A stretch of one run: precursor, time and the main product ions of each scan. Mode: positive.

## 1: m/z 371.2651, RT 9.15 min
77.008, 12 | 95.086, 11 | 198.970, 48 | 216.988, 15 | 258.048, 30
259.038, 14 | 264.268, 25 | 331.786, 16 | 335.881, 11 | 341.357, 14
347.948, 13 | 356.259, 13 | 362.260, 22 | 371.266, 100

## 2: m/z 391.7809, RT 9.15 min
180.959, 28 | 216.977, 12 | 258.044, 10 | 264.270, 24 | 292.894, 12
362.266, 13 | 362.765, 27 | 371.224, 11 | 371.265, 100 | 371.372, 16
371.768, 18 | 372.277, 12 | 380.272, 65 | 380.773, 20

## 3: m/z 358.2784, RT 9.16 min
139.077, 10 | 145.029, 8 | 169.103, 7 | 187.146, 6 | 225.880, 7
232.991, 7 | 264.265, 7 | 278.282, 7 | 314.847, 10 | 340.349, 7
341.248, 17 | 350.783, 7 | 356.310, 7 | 358.277, 100

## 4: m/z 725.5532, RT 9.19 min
86.094, 16 | 184.073, 58 | 264.266, 18 | 274.099, 18 | 361.241, 12
361.271, 24 | 520.513, 13 | 542.492, 46 | 543.494, 16 | 666.484, 51
667.483, 18 | 722.593, 15 | 723.049, 15 | 725.560, 100

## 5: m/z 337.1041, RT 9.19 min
125.078, 8 | 142.124, 10 | 193.067, 6 | 199.166, 10 | 236.937, 11
289.880, 7 | 295.681, 9 | 302.934, 5 | 312.196, 11 | 322.933, 9
329.214, 10 | 330.202, 5 | 330.394, 6 | 337.106, 100

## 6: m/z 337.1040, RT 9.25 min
121.102, 10 | 123.116, 9 | 145.175, 8 | 167.107, 11 | 274.211, 11
274.831, 14 | 276.918, 10 | 294.169, 11 | 311.183, 26 | 318.254, 14
329.200, 20 | 330.203, 17 | 335.220, 18 | 337.104, 100

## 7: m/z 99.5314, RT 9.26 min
87.004, 49 | 88.007, 100 | 89.003, 41 | 96.009, 41

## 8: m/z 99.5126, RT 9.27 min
88.005, 100 | 97.010, 49

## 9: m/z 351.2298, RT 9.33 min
121.102, 4 | 166.059, 5 | 184.073, 42 | 185.077, 5 | 239.244, 7
256.266, 6 | 264.268, 23 | 265.267, 10 | 329.247, 5 | 331.217, 10
343.285, 15 | 343.799, 7 | 349.240, 8 | 351.229, 100

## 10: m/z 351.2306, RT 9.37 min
125.000, 12 | 184.073, 82 | 185.076, 5 | 239.242, 8 | 256.263, 11
264.238, 7 | 264.270, 43 | 265.269, 7 | 331.307, 7 | 342.209, 7
343.289, 11 | 343.796, 9 | 349.723, 6 | 351.230, 100

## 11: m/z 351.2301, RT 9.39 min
102.009, 6 | 128.079, 6 | 145.106, 5 | 184.073, 100 | 185.077, 6
247.119, 7 | 264.269, 53 | 274.025, 5 | 301.244, 6 | 315.245, 5
343.235, 6 | 343.281, 28 | 343.790, 6 | 351.230, 78

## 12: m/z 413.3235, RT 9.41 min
180.960, 11 | 198.969, 10 | 216.973, 13 | 337.204, 18 | 339.216, 13
362.764, 10 | 367.196, 24 | 371.216, 25 | 371.264, 37 | 371.771, 14
372.265, 12 | 380.267, 37 | 380.767, 24 | 413.325, 100

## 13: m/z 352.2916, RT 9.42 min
113.026, 5 | 125.000, 6 | 147.085, 6 | 184.074, 100 | 185.072, 8
239.235, 5 | 256.265, 7 | 264.272, 64 | 265.274, 8 | 313.294, 5
331.305, 7 | 343.291, 26 | 343.788, 12 | 344.291, 6

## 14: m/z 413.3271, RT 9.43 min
110.979, 9 | 216.980, 12 | 337.206, 9 | 357.243, 8 | 362.765, 14
367.197, 6 | 371.265, 43 | 371.769, 12 | 372.264, 8 | 380.277, 43
380.766, 6 | 394.801, 6 | 400.780, 14 | 413.324, 100

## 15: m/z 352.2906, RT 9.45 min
86.097, 6 | 124.996, 4 | 151.146, 8 | 169.139, 5 | 184.074, 100
185.078, 7 | 220.213, 4 | 224.167, 5 | 264.269, 74 | 265.271, 21
300.181, 4 | 331.306, 5 | 343.285, 14 | 344.287, 4

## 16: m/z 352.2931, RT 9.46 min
109.103, 6 | 184.075, 100 | 185.082, 6 | 186.073, 8 | 239.278, 6
256.272, 7 | 259.173, 7 | 264.269, 54 | 265.275, 14 | 301.238, 6
327.041, 7 | 343.292, 25 | 343.788, 8 | 350.020, 9

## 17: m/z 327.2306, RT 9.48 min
84.050, 7 | 99.117, 4 | 210.886, 5 | 238.880, 4 | 246.950, 4
261.904, 11 | 263.895, 4 | 285.276, 5 | 294.169, 4 | 305.265, 4
316.960, 4 | 325.251, 7 | 325.287, 6 | 327.231, 100

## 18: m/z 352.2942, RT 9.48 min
82.064, 7 | 175.181, 7 | 184.074, 100 | 185.076, 6 | 256.267, 9
264.270, 60 | 265.214, 6 | 265.276, 6 | 322.254, 6 | 331.305, 13
340.664, 8 | 343.291, 13 | 350.220, 7 | 350.250, 6

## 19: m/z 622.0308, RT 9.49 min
186.998, 5 | 212.916, 11 | 250.916, 5 | 254.924, 6 | 277.101, 6
288.901, 5 | 343.197, 8 | 361.198, 6 | 393.972, 5 | 449.714, 6
477.977, 5 | 580.290, 5 | 619.463, 6 | 622.029, 100

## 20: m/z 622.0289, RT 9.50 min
243.980, 5 | 269.933, 9 | 343.199, 11 | 361.209, 13 | 391.977, 9
413.980, 10 | 455.983, 5 | 477.992, 10 | 530.482, 6 | 532.172, 6
564.021, 5 | 577.780, 6 | 619.386, 14 | 622.028, 100

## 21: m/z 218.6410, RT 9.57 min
81.073, 13 | 109.100, 19 | 123.111, 15 | 131.001, 22 | 135.927, 20
149.017, 19 | 149.132, 13 | 158.063, 13 | 162.166, 13 | 167.023, 56
198.125, 27 | 207.135, 100 | 208.136, 15 | 216.126, 12

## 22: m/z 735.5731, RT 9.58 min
184.074, 32 | 379.283, 100 | 380.285, 18 | 381.292, 3 | 735.567, 5

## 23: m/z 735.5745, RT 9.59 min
125.000, 6 | 183.781, 4 | 184.073, 89 | 185.077, 5 | 186.077, 7
337.187, 4 | 379.283, 100 | 380.288, 18 | 566.366, 3 | 591.575, 3
732.548, 6 | 733.536, 4 | 735.571, 10

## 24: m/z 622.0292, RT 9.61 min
134.055, 5 | 186.971, 6 | 232.922, 5 | 379.270, 6 | 395.960, 7
415.977, 5 | 455.988, 5 | 478.000, 8 | 540.012, 6 | 573.082, 5
619.352, 5 | 619.384, 5 | 619.440, 8 | 622.027, 100

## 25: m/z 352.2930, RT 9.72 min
79.054, 5 | 96.090, 4 | 113.056, 4 | 125.003, 9 | 129.064, 4
132.966, 4 | 184.074, 100 | 256.263, 5 | 264.272, 60 | 265.268, 9
317.865, 4 | 325.208, 5 | 331.311, 5 | 343.291, 31

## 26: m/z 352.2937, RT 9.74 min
86.096, 6 | 125.002, 19 | 184.074, 100 | 240.244, 5 | 247.244, 5
256.252, 5 | 264.270, 62 | 265.274, 22 | 331.303, 14 | 343.287, 31
343.790, 20 | 344.290, 7 | 350.193, 10 | 350.290, 10

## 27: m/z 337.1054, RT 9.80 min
119.082, 7 | 154.933, 11 | 159.034, 7 | 181.024, 7 | 217.058, 6
238.074, 7 | 254.885, 6 | 257.181, 11 | 274.845, 9 | 294.899, 7
331.207, 7 | 335.222, 7 | 335.280, 7 | 337.102, 100

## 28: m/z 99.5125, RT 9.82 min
88.003, 27 | 96.007, 28 | 97.011, 100

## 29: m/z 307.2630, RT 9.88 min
95.083, 12 | 97.109, 15 | 113.098, 10 | 125.096, 12 | 133.099, 10
141.087, 9 | 149.138, 13 | 163.143, 10 | 177.165, 12 | 184.895, 12
237.180, 12 | 271.922, 12 | 305.247, 9 | 307.259, 100

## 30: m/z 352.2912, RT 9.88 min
86.095, 5 | 125.002, 17 | 131.085, 5 | 173.000, 5 | 184.074, 100
185.077, 4 | 256.244, 4 | 264.268, 71 | 265.281, 9 | 266.273, 5
278.065, 5 | 331.306, 16 | 343.278, 16 | 343.757, 5

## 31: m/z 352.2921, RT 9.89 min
102.091, 5 | 125.000, 24 | 162.909, 7 | 171.016, 5 | 184.074, 100
185.078, 7 | 256.262, 8 | 263.037, 7 | 264.269, 73 | 301.735, 6
328.189, 6 | 331.294, 17 | 343.289, 42 | 343.786, 9

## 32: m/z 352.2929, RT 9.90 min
95.018, 6 | 184.074, 100 | 185.076, 5 | 193.769, 4 | 196.140, 4
199.037, 5 | 264.268, 46 | 265.269, 14 | 288.857, 4 | 308.205, 5
331.292, 7 | 343.289, 30 | 343.785, 11 | 344.287, 3

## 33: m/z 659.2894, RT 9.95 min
115.965, 6 | 130.161, 6 | 172.039, 7 | 186.072, 12 | 274.088, 11
292.100, 16 | 374.850, 5 | 380.788, 6 | 454.059, 7 | 479.069, 6
497.266, 7 | 520.847, 7 | 524.750, 6 | 659.287, 100

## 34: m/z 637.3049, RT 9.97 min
189.150, 6 | 337.023, 12 | 393.086, 11 | 420.811, 6 | 435.757, 6
469.112, 6 | 525.163, 7 | 526.176, 5 | 581.244, 39 | 582.244, 15
604.111, 5 | 604.670, 5 | 613.918, 6 | 637.307, 100

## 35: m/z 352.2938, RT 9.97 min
85.073, 8 | 99.109, 5 | 117.074, 7 | 124.997, 9 | 184.074, 100
185.082, 15 | 186.079, 8 | 256.257, 6 | 264.271, 68 | 265.270, 11
301.265, 7 | 343.284, 27 | 343.783, 8 | 349.317, 6

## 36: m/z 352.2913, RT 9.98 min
86.097, 5 | 123.103, 5 | 125.000, 10 | 131.086, 7 | 180.147, 6
184.074, 100 | 256.262, 10 | 264.269, 48 | 265.273, 9 | 310.875, 5
331.306, 5 | 343.292, 18 | 343.791, 22 | 344.283, 5

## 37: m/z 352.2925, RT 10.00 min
86.098, 17 | 95.982, 8 | 125.000, 15 | 132.087, 8 | 173.130, 9
181.016, 10 | 184.001, 8 | 184.074, 100 | 256.267, 11 | 264.271, 82
280.208, 8 | 331.303, 8 | 340.276, 10 | 343.290, 12

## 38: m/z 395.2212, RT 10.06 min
116.972, 19 | 174.992, 35 | 189.009, 26 | 211.100, 17 | 283.119, 17
331.182, 28 | 341.189, 16 | 349.189, 54 | 351.186, 22 | 367.203, 100
368.204, 16 | 369.193, 38 | 372.203, 53 | 374.204, 19

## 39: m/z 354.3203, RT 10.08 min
179.001, 6 | 184.072, 100 | 185.076, 7 | 190.905, 7 | 239.242, 8
263.283, 7 | 264.268, 36 | 265.274, 14 | 313.295, 6 | 331.301, 18
332.215, 9 | 343.291, 16 | 344.298, 12 | 354.315, 16

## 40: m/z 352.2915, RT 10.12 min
78.004, 6 | 81.071, 7 | 89.061, 7 | 171.117, 6 | 177.111, 8
184.072, 100 | 239.234, 8 | 264.269, 70 | 264.827, 7 | 265.272, 21
315.254, 6 | 326.380, 6 | 331.317, 8 | 343.292, 16

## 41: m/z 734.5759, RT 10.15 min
184.074, 100 | 185.079, 7 | 186.082, 4 | 551.501, 3 | 726.387, 3
730.385, 4 | 731.541, 13 | 732.539, 6 | 734.572, 42

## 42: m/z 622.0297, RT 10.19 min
117.095, 9 | 153.045, 4 | 233.176, 4 | 243.937, 8 | 245.934, 11
247.929, 4 | 262.196, 18 | 310.320, 4 | 365.265, 4 | 438.277, 4
457.132, 4 | 540.027, 7 | 619.371, 8 | 622.028, 100

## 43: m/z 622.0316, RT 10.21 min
117.090, 9 | 175.136, 5 | 203.023, 4 | 212.919, 5 | 233.176, 11
245.937, 4 | 290.932, 5 | 329.965, 4 | 357.191, 9 | 416.972, 4
477.903, 4 | 540.006, 9 | 558.028, 4 | 622.026, 100

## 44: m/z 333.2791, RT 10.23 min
83.085, 12 | 92.057, 9 | 121.100, 13 | 135.116, 19 | 152.152, 10
159.125, 15 | 165.160, 8 | 181.124, 8 | 196.140, 7 | 205.193, 7
210.133, 9 | 222.154, 14 | 331.217, 9 | 333.282, 100

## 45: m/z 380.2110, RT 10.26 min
143.002, 24 | 152.991, 14 | 167.038, 20 | 172.990, 11 | 176.999, 11
189.008, 53 | 190.998, 13 | 203.021, 21 | 215.034, 13 | 339.179, 35
357.142, 12 | 357.194, 100 | 358.185, 28 | 359.185, 41

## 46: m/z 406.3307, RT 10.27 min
124.973, 6 | 134.081, 6 | 169.193, 7 | 184.089, 11 | 197.978, 8
241.105, 7 | 339.217, 28 | 340.232, 7 | 347.170, 14 | 349.172, 6
357.240, 20 | 360.321, 35 | 365.167, 7 | 406.326, 100

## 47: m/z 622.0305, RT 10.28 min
117.089, 8 | 204.041, 6 | 209.086, 6 | 224.777, 7 | 243.938, 7
316.946, 7 | 351.948, 7 | 371.964, 5 | 373.960, 7 | 411.980, 6
443.725, 6 | 477.992, 7 | 539.994, 16 | 622.029, 100

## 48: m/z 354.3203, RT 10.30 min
79.018, 6 | 89.042, 6 | 95.015, 7 | 184.075, 100 | 185.079, 8
264.268, 33 | 265.272, 10 | 316.257, 6 | 331.310, 15 | 333.819, 8
343.286, 18 | 343.783, 15 | 349.398, 7 | 354.322, 21

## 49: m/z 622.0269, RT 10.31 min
117.088, 5 | 146.112, 6 | 233.177, 5 | 245.934, 8 | 247.932, 6
274.937, 6 | 311.086, 5 | 393.973, 6 | 455.993, 7 | 540.013, 5
541.874, 7 | 618.444, 6 | 619.362, 10 | 622.027, 100

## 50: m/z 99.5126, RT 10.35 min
74.936, 18 | 78.001, 15 | 88.005, 23 | 89.954, 25 | 97.010, 100
98.009, 21

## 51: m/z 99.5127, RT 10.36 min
88.004, 78 | 92.004, 28 | 97.008, 100 | 98.011, 23

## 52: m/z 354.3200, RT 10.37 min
77.000, 10 | 115.966, 6 | 125.002, 9 | 131.089, 9 | 175.142, 7
184.073, 100 | 185.073, 7 | 264.269, 50 | 331.302, 17 | 341.781, 7
343.287, 37 | 343.721, 8 | 343.791, 11 | 354.318, 32

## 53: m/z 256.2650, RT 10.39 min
84.081, 7 | 85.099, 11 | 107.087, 6 | 129.095, 6 | 149.062, 7
150.910, 9 | 177.967, 9 | 190.876, 7 | 226.255, 8 | 233.893, 13
233.919, 16 | 237.040, 8 | 251.908, 14 | 256.265, 100

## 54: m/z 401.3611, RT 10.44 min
109.022, 11 | 109.102, 100 | 110.104, 19 | 127.113, 47 | 161.098, 9
184.072, 32 | 223.109, 9 | 237.079, 9 | 365.343, 23 | 381.268, 9
383.361, 14 | 389.247, 14 | 389.757, 11 | 390.265, 27

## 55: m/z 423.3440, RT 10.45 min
87.040, 7 | 87.103, 9 | 97.100, 13 | 136.123, 7 | 140.991, 7
145.987, 7 | 184.074, 17 | 238.051, 7 | 274.971, 12 | 337.173, 9
339.164, 11 | 371.242, 8 | 391.258, 9 | 423.346, 100

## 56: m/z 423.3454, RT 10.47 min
80.048, 6 | 173.016, 9 | 191.045, 7 | 191.065, 6 | 203.009, 6
205.058, 6 | 206.020, 6 | 208.943, 8 | 227.062, 6 | 233.894, 6
324.925, 6 | 390.710, 7 | 421.237, 14 | 423.347, 100

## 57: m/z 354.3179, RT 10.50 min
113.081, 11 | 118.072, 10 | 184.072, 87 | 253.239, 9 | 264.269, 100
313.290, 12 | 315.245, 9 | 331.300, 46 | 332.307, 9 | 343.293, 23
343.791, 16 | 345.278, 9 | 349.304, 12 | 354.318, 67

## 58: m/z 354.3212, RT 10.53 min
77.009, 15 | 86.097, 10 | 95.015, 20 | 95.085, 8 | 109.054, 8
178.156, 9 | 184.074, 100 | 264.269, 75 | 265.273, 9 | 331.304, 16
332.302, 25 | 343.291, 28 | 344.298, 10 | 354.321, 35

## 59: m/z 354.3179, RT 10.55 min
85.103, 9 | 86.097, 13 | 117.071, 9 | 131.079, 11 | 184.073, 100
256.261, 17 | 264.268, 45 | 313.293, 10 | 315.752, 11 | 331.308, 35
332.290, 13 | 343.287, 24 | 349.309, 13 | 354.321, 46

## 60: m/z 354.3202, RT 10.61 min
117.074, 16 | 123.117, 9 | 125.004, 11 | 184.041, 14 | 184.074, 100
185.074, 13 | 264.268, 59 | 265.272, 17 | 331.307, 65 | 332.306, 14
332.324, 14 | 343.283, 22 | 344.791, 13 | 354.322, 42

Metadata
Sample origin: Mus musculus
Acquired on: maXis
Treatment: Streptococcus with saline
Material: fetal intestine
Data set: CalTech murine model autism study
